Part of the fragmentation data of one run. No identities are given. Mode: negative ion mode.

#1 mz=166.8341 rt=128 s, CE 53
mass/charge: 68.9958 166.8345 139.1943 76.7689
Abund: 999 321 54 41

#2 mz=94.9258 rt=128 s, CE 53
mass/charge: 94.9260 73.0639 84.4828 71.5302 60.6910 77.0641 79.4108 52.7005
Abund: 999 263 234 229 225 220 217 214

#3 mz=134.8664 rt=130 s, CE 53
mass/charge: 134.8668 99.9268 81.0567 51.0216
Abund: 999 112 14 11

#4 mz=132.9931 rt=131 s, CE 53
mass/charge: 68.9959 112.9872
Abund: 999 159

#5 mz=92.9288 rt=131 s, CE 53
mass/charge: 92.9290 65.0147 64.0068 65.9986 65.9935
Abund: 999 774 424 289 154

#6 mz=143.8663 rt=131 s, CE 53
mass/charge: 143.8667 91.9909 71.9063 64.9155
Abund: 999 514 398 376

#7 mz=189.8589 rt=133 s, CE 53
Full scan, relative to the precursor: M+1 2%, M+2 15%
mass/charge: 61.9883 143.8664 161.8770 189.8588
Abund: 999 572 417 59

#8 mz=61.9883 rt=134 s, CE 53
mass/charge: 61.9884
Abund: 999

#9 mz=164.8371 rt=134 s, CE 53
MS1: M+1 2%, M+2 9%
mass/charge: 164.8374 96.9610 91.9928 107.8380 67.6261 137.3391
Abund: 999 36 23 15 15 15

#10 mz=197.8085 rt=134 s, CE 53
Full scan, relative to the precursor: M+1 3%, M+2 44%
mass/charge: 162.8405 197.8087 160.8433 61.9883 68.9959
Abund: 999 375 368 305 80

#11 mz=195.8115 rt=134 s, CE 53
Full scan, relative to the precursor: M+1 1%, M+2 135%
mass/charge: 160.8434 195.8120 178.9041 61.9882
Abund: 999 241 84 45

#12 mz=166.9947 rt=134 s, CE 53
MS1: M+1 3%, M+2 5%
mass/charge: 68.9958 132.8689 91.9896 94.0761 86.0236 71.0373 69.0822
Abund: 999 393 87 47 43 41 40

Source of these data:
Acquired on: Thermo Q Exactive Orbitrap
Study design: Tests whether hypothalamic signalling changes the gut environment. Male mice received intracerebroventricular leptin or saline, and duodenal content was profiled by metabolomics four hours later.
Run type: blank
Dataset: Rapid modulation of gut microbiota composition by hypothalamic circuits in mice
